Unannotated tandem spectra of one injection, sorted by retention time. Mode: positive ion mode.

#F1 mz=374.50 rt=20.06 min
149.023[0.99]
199.924[1.00]
201.921[0.33]
319.265[0.34]
331.263[0.73]
343.265[0.33]
349.271[0.37]
351.932[0.59]
363.290[0.31]
371.299[0.29]

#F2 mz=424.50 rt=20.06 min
223.171[0.54]
355.264[0.71]
373.273[0.65]
389.340[0.46]
391.287[0.50]
409.298[0.51]
413.338[1.00]
414.335[0.57]
419.318[0.47]
421.326[0.52]

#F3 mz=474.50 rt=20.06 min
411.329[0.45]
429.340[0.76]
431.355[0.55]
445.331[0.65]
447.349[0.90]
449.361[0.64]
463.344[0.76]
465.359[0.68]
466.334[1.00]
467.343[0.53]

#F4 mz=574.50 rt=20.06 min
551.380[0.80]
552.404[0.40]
553.343[0.37]
557.380[0.39]
559.396[0.41]
561.412[1.00]
562.422[0.35]
567.337[0.82]
569.326[0.42]
571.339[0.61]

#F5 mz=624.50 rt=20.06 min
355.072[0.64]
540.447[0.39]
600.460[0.53]
601.459[0.53]
605.391[0.36]
610.185[1.00]
611.186[0.76]
612.183[0.44]
621.397[0.97]
622.405[0.31]

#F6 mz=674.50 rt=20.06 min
503.307[0.18]
584.486[0.25]
655.376[0.17]
658.498[0.21]
661.421[0.28]
663.430[0.27]
664.452[0.19]
665.427[1.00]
666.448[0.63]
667.431[0.22]

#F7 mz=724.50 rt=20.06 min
184.072[0.22]
702.546[0.27]
703.548[0.25]
704.557[0.18]
705.444[0.23]
707.440[0.28]
709.451[1.00]
710.465[0.34]
711.463[0.24]
722.511[0.19]

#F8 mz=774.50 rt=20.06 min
577.493[0.41]
753.484[0.98]
758.235[0.74]
759.231[0.88]
760.225[0.78]
760.542[0.68]
761.233[0.36]
764.548[0.47]
767.503[1.00]
768.506[0.51]

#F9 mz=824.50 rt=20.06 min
801.466[0.50]
809.482[0.34]
810.542[0.37]
811.516[0.81]
812.494[0.31]
813.528[0.49]
817.468[0.29]
820.591[1.00]
821.611[0.61]
822.641[0.31]

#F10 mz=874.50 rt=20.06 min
586.496[0.37]
596.524[0.40]
855.546[0.85]
856.539[0.40]
858.502[0.40]
862.567[0.42]
864.627[1.00]
867.508[0.40]
869.535[0.82]
870.561[0.55]

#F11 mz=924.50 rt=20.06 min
906.266[0.36]
906.673[1.00]
907.655[0.72]
908.669[0.46]
909.554[0.40]
913.527[0.37]
914.438[0.36]
921.013[0.36]
922.017[0.76]
922.673[0.55]

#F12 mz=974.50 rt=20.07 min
505.342[0.78]
513.295[0.53]
955.038[0.68]
955.479[0.78]
957.567[1.00]
959.517[0.78]
962.467[0.50]
963.517[0.58]
966.682[0.69]
967.691[0.84]

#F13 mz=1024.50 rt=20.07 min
543.285[0.57]
1000.600[0.65]
1006.592[0.60]
1009.658[0.75]
1010.607[0.60]
1010.723[0.65]
1013.562[0.60]
1017.681[1.00]
1019.619[0.68]
1022.588[0.90]

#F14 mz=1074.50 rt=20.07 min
546.330[0.67]
1036.862[0.55]
1051.594[1.00]
1054.610[0.88]
1058.689[0.61]
1061.614[0.70]
1062.707[0.56]
1070.632[0.47]
1072.552[0.56]
1072.747[0.47]

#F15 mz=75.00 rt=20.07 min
53.001[0.22]
55.054[0.04]
56.050[0.04]
59.048[1.00]
60.045[0.11]
61.028[0.17]
69.042[0.28]
70.064[0.11]
72.044[0.07]
72.078[0.05]

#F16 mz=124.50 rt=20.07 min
58.064[0.55]
59.048[0.85]
65.037[0.40]
72.080[0.31]
73.063[0.45]
93.060[0.32]
114.089[0.21]
118.084[1.00]
121.028[0.31]
122.095[0.29]

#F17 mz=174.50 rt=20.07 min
91.053[0.17]
102.093[0.18]
135.044[0.22]
135.104[0.33]
149.024[0.50]
158.099[0.21]
158.154[1.00]
159.157[0.19]
162.114[0.19]
163.038[0.19]

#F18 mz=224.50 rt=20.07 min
93.068[0.14]
105.067[0.15]
129.068[0.15]
145.102[0.21]
149.024[0.81]
159.066[0.22]
205.158[1.00]
217.108[0.19]
219.178[0.16]
220.181[0.23]

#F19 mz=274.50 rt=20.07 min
57.071[0.03]
121.028[0.03]
149.024[1.00]
150.027[0.09]
205.086[0.06]
256.301[0.05]
270.278[0.03]

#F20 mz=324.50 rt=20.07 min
197.926[1.00]
277.213[0.36]
281.247[0.75]
299.260[0.29]
301.142[0.38]
304.300[0.49]
309.246[0.35]
317.113[0.52]
321.240[0.57]
321.904[0.31]

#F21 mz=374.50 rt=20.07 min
149.022[0.57]
199.925[1.00]
201.921[0.33]
319.262[0.51]
323.901[0.25]
331.265[0.66]
337.275[0.25]
349.278[0.37]
351.932[0.50]
353.930[0.25]

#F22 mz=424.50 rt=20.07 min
223.170[0.72]
373.276[0.56]
375.313[0.51]
389.338[0.78]
391.285[0.60]
403.332[0.84]
405.331[0.52]
411.328[0.51]
413.346[1.00]
414.333[0.64]

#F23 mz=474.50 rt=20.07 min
413.342[0.50]
429.339[0.78]
431.355[0.63]
445.336[0.64]
447.350[1.00]
449.363[0.73]
463.347[0.66]
465.356[0.89]
466.335[0.86]
467.358[0.58]

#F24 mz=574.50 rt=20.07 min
517.367[0.42]
551.377[0.96]
556.441[0.51]
557.360[0.60]
559.395[0.67]
561.413[1.00]
562.413[0.53]
563.355[0.52]
567.323[0.75]
571.339[0.86]

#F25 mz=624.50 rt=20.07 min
355.071[0.51]
540.451[0.39]
600.468[0.45]
601.470[0.30]
605.389[0.48]
610.187[0.99]
611.186[0.45]
612.187[0.43]
621.399[1.00]
622.408[0.48]

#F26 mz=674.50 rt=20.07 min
429.092[0.15]
584.469[0.22]
659.407[0.12]
661.409[0.30]
662.428[0.16]
663.435[0.27]
664.461[0.12]
665.429[1.00]
666.439[0.68]
667.442[0.26]

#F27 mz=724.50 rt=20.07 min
184.077[0.19]
547.337[0.18]
701.420[0.18]
702.529[0.31]
708.488[0.18]
709.448[1.00]
710.452[0.44]
711.453[0.31]
713.426[0.24]
716.497[0.31]

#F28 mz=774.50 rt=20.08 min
752.514[0.45]
753.477[1.00]
754.482[0.60]
758.222[0.62]
759.220[0.73]
759.516[0.52]
760.542[0.85]
767.471[0.47]
768.487[0.63]
769.487[0.62]

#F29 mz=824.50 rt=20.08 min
800.529[0.37]
802.412[0.51]
803.526[0.54]
804.551[0.68]
805.553[0.38]
810.563[0.55]
811.510[1.00]
814.506[0.38]
820.599[0.90]
821.576[0.43]

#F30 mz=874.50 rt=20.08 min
851.528[0.39]
852.561[0.50]
855.551[1.00]
856.531[0.67]
857.519[0.52]
858.527[0.46]
861.474[0.61]
864.620[0.73]
868.577[0.58]
869.581[0.53]

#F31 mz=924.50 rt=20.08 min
466.337[0.51]
764.325[0.34]
905.511[0.34]
906.688[1.00]
907.678[0.69]
908.250[0.35]
908.672[0.48]
909.691[0.46]
913.524[0.44]
922.016[0.77]

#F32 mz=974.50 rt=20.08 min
487.341[0.44]
503.319[0.51]
521.320[0.60]
951.648[0.36]
961.411[0.40]
965.550[0.43]
966.504[1.00]
966.718[0.47]
967.682[0.43]
969.668[0.60]

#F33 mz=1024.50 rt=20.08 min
543.289[0.88]
546.332[0.86]
548.349[1.00]
1001.614[0.85]
1002.605[0.61]
1005.632[0.58]
1011.575[0.63]
1013.504[0.56]
1016.594[0.61]
1024.494[0.64]

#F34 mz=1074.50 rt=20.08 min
530.359[0.62]
545.313[0.80]
1052.051[0.60]
1052.652[0.60]
1053.638[1.00]
1058.555[0.96]
1058.697[0.85]
1061.589[0.81]
1062.861[0.64]
1063.402[0.73]

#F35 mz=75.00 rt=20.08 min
53.003[0.13]
53.038[0.07]
55.054[0.04]
59.050[1.00]
60.049[0.10]
65.039[0.04]
68.053[0.05]
69.044[0.18]
70.065[0.14]
72.080[0.04]

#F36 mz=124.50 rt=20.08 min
58.063[0.52]
59.048[0.64]
65.037[0.47]
73.064[0.31]
77.037[0.20]
108.080[0.20]
114.092[0.19]
118.084[1.00]
121.028[0.36]
122.094[0.19]

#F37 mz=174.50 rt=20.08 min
73.066[0.21]
93.069[0.15]
130.069[0.15]
135.043[0.21]
149.024[0.70]
157.095[0.22]
158.096[0.23]
158.154[1.00]
162.116[0.27]
163.041[0.20]

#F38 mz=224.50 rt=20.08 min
93.069[0.15]
95.086[0.15]
105.070[0.16]
145.104[0.16]
149.024[0.84]
159.068[0.16]
205.161[1.00]
206.163[0.19]
217.108[0.20]
220.183[0.48]

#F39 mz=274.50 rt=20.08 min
57.069[0.03]
121.027[0.04]
149.022[1.00]
150.026[0.19]
205.084[0.08]
256.298[0.06]
270.279[0.04]

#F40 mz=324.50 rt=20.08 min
147.080[0.36]
197.927[1.00]
281.247[0.89]
282.250[0.31]
299.258[0.29]
304.297[0.47]
309.239[0.36]
317.113[0.39]
321.238[0.60]
321.901[0.32]

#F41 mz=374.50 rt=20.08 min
149.022[1.00]
163.077[0.27]
199.923[0.72]
319.261[0.68]
331.262[0.60]
333.280[0.26]
343.263[0.45]
349.277[0.36]
351.934[0.52]
371.309[0.31]

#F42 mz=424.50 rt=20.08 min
223.168[0.84]
355.266[0.54]
373.278[0.70]
387.316[0.64]
389.340[0.71]
391.280[0.57]
403.337[0.79]
413.341[1.00]
419.318[0.81]
421.332[0.81]

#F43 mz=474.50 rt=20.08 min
429.339[0.93]
431.352[0.68]
445.333[0.53]
447.348[1.00]
448.349[0.47]
449.365[0.57]
463.341[0.79]
465.358[0.84]
466.333[0.89]
467.349[0.59]

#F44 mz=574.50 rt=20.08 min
551.379[0.62]
552.393[0.40]
556.438[0.64]
557.379[0.42]
559.400[0.48]
561.413[1.00]
562.415[0.37]
567.335[0.61]
569.316[0.43]
571.337[0.53]

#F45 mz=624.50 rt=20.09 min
355.071[0.48]
600.468[0.39]
601.471[0.27]
610.189[0.69]
611.187[0.36]
611.354[0.36]
612.182[0.32]
615.354[0.23]
621.401[1.00]
622.399[0.34]

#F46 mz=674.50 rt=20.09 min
584.480[0.21]
655.384[0.21]
659.392[0.18]
661.404[0.26]
662.420[0.15]
663.429[0.30]
664.437[0.20]
665.428[1.00]
666.434[0.76]
667.436[0.31]

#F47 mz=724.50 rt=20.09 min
628.493[0.38]
701.413[0.24]
702.529[0.37]
703.541[0.36]
707.368[0.25]
708.486[0.23]
709.449[1.00]
710.450[0.64]
711.432[0.31]
713.429[0.38]

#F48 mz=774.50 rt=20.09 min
752.506[0.42]
753.486[0.52]
757.459[0.39]
758.230[0.71]
759.216[0.51]
760.542[0.83]
765.399[0.47]
767.493[1.00]
768.522[0.54]
770.471[0.39]

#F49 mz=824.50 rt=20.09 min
550.513[0.29]
802.480[0.31]
803.527[0.49]
804.562[0.54]
809.511[0.44]
810.566[0.41]
811.515[0.48]
812.481[0.30]
820.599[1.00]
821.599[0.37]

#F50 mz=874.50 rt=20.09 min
852.498[0.48]
852.968[0.52]
854.555[0.61]
855.536[1.00]
856.552[0.54]
864.614[0.72]
865.469[0.52]
869.583[0.55]
870.559[0.83]
872.509[0.81]

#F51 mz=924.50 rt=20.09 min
466.333[0.41]
481.352[0.40]
487.340[0.43]
509.360[0.40]
901.578[0.44]
906.288[0.44]
906.673[0.79]
907.674[0.71]
908.640[0.49]
922.025[1.00]

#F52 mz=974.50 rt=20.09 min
489.241[0.74]
503.321[0.75]
526.274[0.79]
951.588[1.00]
952.660[0.75]
957.591[0.72]
958.616[0.73]
962.568[0.91]
964.589[0.73]
969.522[0.82]

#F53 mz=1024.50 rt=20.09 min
545.321[0.71]
546.324[0.90]
548.341[1.00]
1000.642[0.53]
1001.611[0.53]
1006.478[0.67]
1007.596[0.86]
1015.541[0.56]
1019.635[0.64]
1022.835[0.59]

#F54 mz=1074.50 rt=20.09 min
545.323[0.67]
616.466[0.61]
1037.662[0.78]
1052.663[0.63]
1053.666[0.69]
1055.549[0.83]
1057.325[1.00]
1060.571[1.00]
1067.632[0.79]
1068.584[0.60]

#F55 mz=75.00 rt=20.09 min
53.001[0.16]
53.038[0.17]
58.065[0.06]
59.049[1.00]
60.048[0.05]
60.079[0.09]
61.027[0.08]
69.044[0.21]
70.063[0.13]
72.081[0.06]

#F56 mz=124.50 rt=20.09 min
58.066[0.60]
59.050[0.63]
59.072[0.25]
65.039[0.52]
72.082[0.21]
73.066[0.49]
77.039[0.24]
107.069[0.25]
118.087[1.00]
121.028[0.36]

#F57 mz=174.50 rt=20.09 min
73.065[0.26]
93.069[0.23]
135.044[0.32]
135.103[0.26]
149.022[0.74]
150.028[0.19]
151.104[0.18]
158.153[1.00]
163.127[0.19]
170.094[0.20]

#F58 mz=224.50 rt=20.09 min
91.054[0.19]
93.070[0.17]
129.067[0.15]
145.100[0.19]
149.024[0.91]
159.067[0.18]
205.160[1.00]
207.167[0.19]
219.177[0.16]
220.182[0.29]

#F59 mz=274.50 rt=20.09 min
57.069[0.03]
121.029[0.03]
149.024[1.00]
150.026[0.09]
205.087[0.06]
256.302[0.05]
270.281[0.03]

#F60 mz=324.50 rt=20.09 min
147.081[0.21]
197.929[1.00]
281.248[0.64]
299.262[0.34]
301.144[0.26]
304.300[0.44]
309.242[0.34]
317.116[0.36]
321.243[0.71]
321.903[0.21]

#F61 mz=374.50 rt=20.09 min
149.024[1.00]
199.925[0.88]
201.922[0.38]
319.265[0.58]
331.264[0.77]
343.265[0.36]
351.931[0.36]
355.261[0.38]
361.278[0.36]
371.296[0.30]

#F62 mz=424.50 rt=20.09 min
223.167[0.70]
373.279[0.49]
387.317[0.56]
389.342[0.89]
391.284[0.64]
403.326[0.93]
411.320[0.49]
413.342[1.00]
414.322[0.50]
421.335[0.51]

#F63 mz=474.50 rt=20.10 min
411.327[0.47]
429.339[0.90]
431.354[0.61]
445.335[0.49]
447.349[1.00]
448.350[0.55]
449.365[0.63]
463.342[0.48]
465.357[0.62]
466.337[0.67]

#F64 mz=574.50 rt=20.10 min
551.377[0.52]
555.364[0.32]
556.439[0.51]
557.380[0.33]
559.391[0.53]
561.413[1.00]
562.417[0.50]
567.326[0.73]
569.310[0.37]
571.335[0.51]

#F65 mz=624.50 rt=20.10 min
355.068[0.53]
356.073[0.25]
540.448[0.31]
600.469[0.65]
601.468[0.30]
610.184[0.83]
611.187[0.58]
612.183[0.37]
621.397[1.00]
622.401[0.54]

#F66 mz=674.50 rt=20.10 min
584.475[0.28]
655.388[0.24]
659.403[0.21]
661.417[0.27]
663.418[0.36]
664.433[0.20]
665.431[1.00]
666.438[0.51]
667.417[0.23]
667.474[0.20]

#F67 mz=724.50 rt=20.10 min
184.073[0.29]
628.503[0.39]
703.409[0.29]
703.546[0.29]
704.399[0.29]
707.492[0.36]
708.480[0.40]
709.451[1.00]
710.448[0.40]
714.431[0.32]

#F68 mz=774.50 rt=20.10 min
184.071[0.32]
753.467[0.54]
755.491[0.37]
757.467[0.40]
758.234[0.67]
759.505[0.40]
760.220[0.70]
760.555[1.00]
767.487[0.70]
768.485[0.55]

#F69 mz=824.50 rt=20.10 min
801.454[0.41]
802.439[0.35]
803.530[0.46]
804.569[0.61]
809.504[0.47]
811.508[0.57]
812.518[0.33]
814.536[0.32]
820.600[1.00]
821.603[0.59]

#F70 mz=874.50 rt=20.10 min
850.501[0.26]
852.733[0.26]
854.569[0.27]
855.540[1.00]
856.580[0.25]
861.532[0.28]
864.642[0.48]
865.615[0.55]
869.539[0.48]
871.535[0.52]

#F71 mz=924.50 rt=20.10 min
906.677[1.00]
907.266[0.53]
907.664[0.40]
908.283[0.35]
908.658[0.53]
911.343[0.40]
911.580[0.35]
912.624[0.33]
920.622[0.33]
922.014[0.84]

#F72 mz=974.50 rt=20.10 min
503.320[0.81]
504.298[0.85]
505.327[0.59]
535.230[0.60]
546.333[0.80]
955.572[1.00]
957.545[0.61]
964.586[0.67]
966.714[0.87]
968.583[0.78]

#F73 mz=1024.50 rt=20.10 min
541.289[0.55]
546.335[0.52]
548.342[0.69]
1002.644[0.59]
1005.493[0.80]
1007.688[0.73]
1011.745[0.68]
1013.643[1.00]
1017.632[0.59]
1019.532[0.75]

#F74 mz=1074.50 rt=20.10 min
1051.635[0.70]
1054.287[0.99]
1060.528[0.62]
1061.677[1.00]
1063.596[0.71]
1065.495[0.77]
1066.710[0.91]
1069.690[1.00]
1070.588[0.71]
1072.608[0.71]

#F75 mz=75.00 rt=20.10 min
53.002[0.14]
53.037[0.10]
55.052[0.08]
59.049[1.00]
60.051[0.13]
61.028[0.16]
65.037[0.05]
69.043[0.21]
70.063[0.10]
72.080[0.09]

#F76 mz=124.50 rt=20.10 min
58.065[0.65]
59.049[0.70]
65.038[0.66]
72.082[0.21]
73.066[0.33]
91.056[0.26]
118.086[1.00]
121.030[0.38]
121.093[0.18]
122.096[0.25]

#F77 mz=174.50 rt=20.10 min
73.066[0.23]
102.091[0.14]
135.044[0.17]
135.102[0.24]
149.024[0.67]
151.107[0.15]
158.099[0.31]
158.154[1.00]
163.041[0.25]
172.109[0.15]

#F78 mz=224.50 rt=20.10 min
95.084[0.17]
145.100[0.16]
149.022[1.00]
159.063[0.25]
173.080[0.15]
205.157[0.96]
206.157[0.21]
207.163[0.19]
219.174[0.16]
220.182[0.32]

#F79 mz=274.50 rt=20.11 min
57.069[0.03]
74.095[0.02]
121.027[0.04]
149.022[1.00]
150.026[0.16]
205.085[0.08]
256.298[0.03]
270.279[0.03]

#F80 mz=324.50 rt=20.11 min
147.080[0.59]
197.929[0.72]
281.249[1.00]
282.254[0.30]
299.260[0.43]
300.358[0.32]
301.147[0.56]
304.301[0.45]
317.118[0.42]
321.243[0.60]

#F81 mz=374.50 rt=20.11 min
149.023[1.00]
199.925[0.81]
319.266[0.70]
331.266[0.31]
333.282[0.29]
343.265[0.32]
349.280[0.39]
351.934[0.35]
355.077[0.30]
361.278[0.39]

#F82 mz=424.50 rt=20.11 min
185.119[1.00]
223.170[0.81]
373.278[0.73]
389.333[0.95]
401.290[0.57]
403.348[0.65]
405.327[0.62]
413.344[0.99]
419.316[0.60]
421.325[0.56]

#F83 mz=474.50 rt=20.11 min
429.337[0.92]
431.351[0.54]
445.331[0.43]
447.349[1.00]
448.352[0.46]
449.361[0.52]
463.342[0.58]
465.358[0.74]
466.338[0.71]
467.360[0.47]

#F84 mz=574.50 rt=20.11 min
550.632[0.30]
551.378[0.46]
553.374[0.32]
555.361[0.29]
556.444[0.40]
559.397[0.46]
561.410[1.00]
562.410[0.46]
567.337[0.43]
571.349[0.34]

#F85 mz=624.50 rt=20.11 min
355.070[0.47]
600.472[0.51]
601.466[0.45]
605.398[0.49]
610.183[0.84]
611.183[0.41]
612.180[0.36]
615.353[0.28]
621.395[1.00]
622.402[0.50]

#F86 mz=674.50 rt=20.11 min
584.473[0.42]
655.382[0.27]
658.496[0.25]
659.398[0.23]
661.399[0.33]
663.421[0.28]
664.424[0.26]
665.423[1.00]
666.428[0.49]
667.446[0.36]

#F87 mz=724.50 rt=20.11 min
702.385[0.30]
702.538[0.32]
704.507[0.27]
705.452[0.29]
708.456[0.40]
709.455[1.00]
710.459[0.61]
717.530[0.25]
720.447[0.25]
721.471[0.39]

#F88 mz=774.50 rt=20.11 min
672.518[0.55]
753.455[0.60]
754.486[0.43]
758.229[0.70]
758.453[0.51]
760.221[0.47]
760.527[0.51]
767.338[0.39]
767.489[1.00]
768.384[0.47]

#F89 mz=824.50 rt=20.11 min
801.474[0.27]
802.591[0.34]
803.536[0.34]
804.550[0.28]
810.573[0.27]
811.536[1.00]
812.519[0.61]
813.520[0.28]
820.596[0.64]
821.599[0.48]

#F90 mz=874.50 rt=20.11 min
851.500[0.24]
852.502[0.23]
855.546[1.00]
856.551[0.24]
861.478[0.24]
864.640[0.29]
865.476[0.24]
866.531[0.25]
869.522[0.47]
870.560[0.23]

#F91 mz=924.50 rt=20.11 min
466.319[0.45]
503.317[0.43]
904.553[0.64]
906.666[1.00]
907.672[0.89]
908.662[0.51]
911.552[0.53]
913.603[0.68]
914.524[0.52]
922.027[0.60]

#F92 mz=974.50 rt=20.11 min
503.305[0.71]
519.301[0.79]
525.295[0.86]
532.361[0.92]
955.591[1.00]
956.560[0.74]
957.602[0.68]
958.072[0.77]
961.639[0.71]
966.644[0.75]

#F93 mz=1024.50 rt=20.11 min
546.332[0.93]
548.343[1.00]
1001.573[0.52]
1008.665[0.70]
1009.474[0.52]
1010.651[0.63]
1011.592[0.95]
1017.657[0.54]
1017.851[0.55]
1019.553[0.50]

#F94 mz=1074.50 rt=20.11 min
546.335[0.72]
548.344[0.56]
1051.637[0.64]
1053.614[0.87]
1054.729[1.00]
1056.755[0.51]
1059.620[0.49]
1063.567[0.83]
1070.623[0.52]
1072.570[0.73]

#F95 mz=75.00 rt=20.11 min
53.002[0.17]
53.039[0.04]
56.048[0.04]
59.049[1.00]
60.047[0.05]
61.027[0.04]
61.037[0.04]
65.040[0.07]
69.044[0.18]
70.065[0.06]

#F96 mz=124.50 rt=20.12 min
58.065[0.81]
59.049[0.63]
59.072[0.22]
65.039[0.48]
72.081[0.27]
73.064[0.46]
91.055[0.23]
107.074[0.19]
118.085[1.00]
121.027[0.40]

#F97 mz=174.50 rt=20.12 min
73.063[0.23]
102.090[0.14]
135.042[0.20]
135.102[0.20]
149.022[0.60]
150.026[0.18]
157.094[0.18]
158.153[1.00]
162.113[0.23]
163.040[0.18]

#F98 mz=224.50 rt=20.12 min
119.084[0.21]
145.100[0.15]
149.023[1.00]
159.065[0.20]
177.056[0.14]
177.129[0.14]
205.157[0.72]
207.160[0.18]
217.102[0.21]
220.179[0.31]

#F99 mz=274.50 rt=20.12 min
57.070[0.04]
74.096[0.03]
121.027[0.03]
149.024[1.00]
150.028[0.13]
201.049[0.03]
205.087[0.07]
256.302[0.05]
270.312[0.02]

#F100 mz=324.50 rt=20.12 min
197.929[1.00]
281.249[0.99]
282.255[0.33]
299.259[0.42]
300.356[0.31]
301.144[0.45]
304.302[0.64]
309.245[0.35]
317.113[0.53]
321.244[0.52]

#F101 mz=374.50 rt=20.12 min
149.023[0.81]
199.924[1.00]
201.923[0.31]
319.262[0.80]
331.261[0.72]
333.266[0.40]
343.263[0.55]
351.937[0.40]
355.259[0.31]
361.273[0.34]

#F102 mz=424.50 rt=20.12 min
223.167[0.78]
355.263[0.59]
373.274[0.58]
375.295[0.56]
389.334[0.71]
391.285[0.61]
403.336[0.80]
409.306[0.50]
413.339[1.00]
421.323[0.68]

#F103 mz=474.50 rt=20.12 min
411.326[0.39]
413.340[0.43]
429.338[0.75]
431.351[0.53]
445.328[0.38]
447.344[1.00]
449.360[0.58]
463.340[0.46]
465.355[0.85]
466.331[0.54]

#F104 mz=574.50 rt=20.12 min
415.251[0.32]
551.372[0.62]
555.356[0.30]
556.441[0.67]
557.378[0.33]
559.393[0.34]
561.411[1.00]
562.412[0.35]
567.329[0.38]
571.339[0.38]

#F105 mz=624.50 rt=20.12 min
355.070[0.52]
540.445[0.35]
600.468[0.73]
601.464[0.48]
605.394[0.48]
610.185[0.88]
611.185[0.59]
612.183[0.38]
621.395[1.00]
622.394[0.38]

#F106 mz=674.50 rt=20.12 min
584.470[0.27]
655.384[0.17]
658.515[0.18]
661.406[0.21]
663.421[0.34]
664.449[0.27]
665.422[1.00]
666.422[0.56]
667.441[0.27]
672.493[0.24]

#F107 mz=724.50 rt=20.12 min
628.497[0.36]
701.386[0.37]
702.537[0.48]
703.540[0.37]
704.534[0.34]
705.453[0.40]
708.458[0.42]
709.440[1.00]
710.444[0.34]
716.497[0.33]

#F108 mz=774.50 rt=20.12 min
672.528[0.34]
753.478[0.63]
754.496[0.53]
758.223[0.52]
759.228[0.47]
760.554[0.54]
761.562[0.48]
766.526[0.38]
767.493[1.00]
768.508[0.34]

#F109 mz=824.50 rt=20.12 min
550.525[0.46]
801.479[0.32]
803.521[0.43]
804.512[0.31]
810.513[0.47]
811.523[1.00]
813.469[0.27]
820.595[0.96]
821.599[0.52]
822.611[0.37]

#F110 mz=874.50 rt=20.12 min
853.432[0.61]
855.533[0.80]
856.557[0.99]
859.530[0.54]
862.441[0.57]
864.640[0.67]
865.506[0.62]
869.484[0.55]
869.546[1.00]
870.533[0.60]

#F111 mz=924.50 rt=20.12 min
475.299[0.42]
503.314[0.39]
662.393[0.54]
694.377[0.42]
903.546[0.37]
906.240[0.38]
906.677[1.00]
907.668[0.38]
909.639[0.43]
922.018[0.82]

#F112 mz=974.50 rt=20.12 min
503.313[1.00]
505.345[0.61]
525.298[0.67]
530.356[0.70]
542.255[0.78]
547.333[0.79]
956.274[0.84]
956.538[0.97]
957.516[0.74]
962.179[0.77]

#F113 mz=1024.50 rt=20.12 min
542.261[0.70]
546.337[0.82]
1005.596[0.61]
1007.747[0.98]
1008.620[1.00]
1014.736[0.63]
1015.584[0.58]
1017.529[0.66]
1020.664[0.67]
1020.889[0.64]

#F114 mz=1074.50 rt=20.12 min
546.331[0.57]
1051.696[0.59]
1055.593[0.82]
1057.758[0.71]
1061.748[0.80]
1063.550[0.69]
1064.664[0.83]
1070.925[0.68]
1071.688[1.00]
1072.517[0.63]

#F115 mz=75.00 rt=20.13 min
51.022[0.04]
52.031[0.06]
53.001[0.13]
59.048[1.00]
60.047[0.06]
61.027[0.14]
67.051[0.06]
69.043[0.19]
70.066[0.09]
72.079[0.06]

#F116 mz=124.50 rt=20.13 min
58.064[0.80]
59.048[0.83]
59.072[0.30]
65.037[0.66]
72.080[0.34]
73.062[0.26]
79.052[0.24]
114.088[0.23]
118.084[1.00]
121.027[0.43]

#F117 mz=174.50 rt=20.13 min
73.065[0.19]
77.037[0.16]
89.058[0.15]
93.066[0.19]
135.045[0.17]
146.089[0.16]
149.022[0.65]
158.153[1.00]
164.141[0.15]
172.101[0.16]

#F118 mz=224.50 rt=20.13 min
129.067[0.18]
133.100[0.16]
149.024[0.86]
159.064[0.23]
173.085[0.16]
205.160[1.00]
206.164[0.21]
207.164[0.16]
217.109[0.17]
220.183[0.51]

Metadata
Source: Homo sapiens
Mass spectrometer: TripleTOF 5600+
Study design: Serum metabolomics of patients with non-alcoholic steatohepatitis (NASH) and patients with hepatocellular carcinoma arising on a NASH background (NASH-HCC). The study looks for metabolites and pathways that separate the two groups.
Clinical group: NASH with hepatocellular carcinoma
Method: SWATH positive mode
Material: serum
Title: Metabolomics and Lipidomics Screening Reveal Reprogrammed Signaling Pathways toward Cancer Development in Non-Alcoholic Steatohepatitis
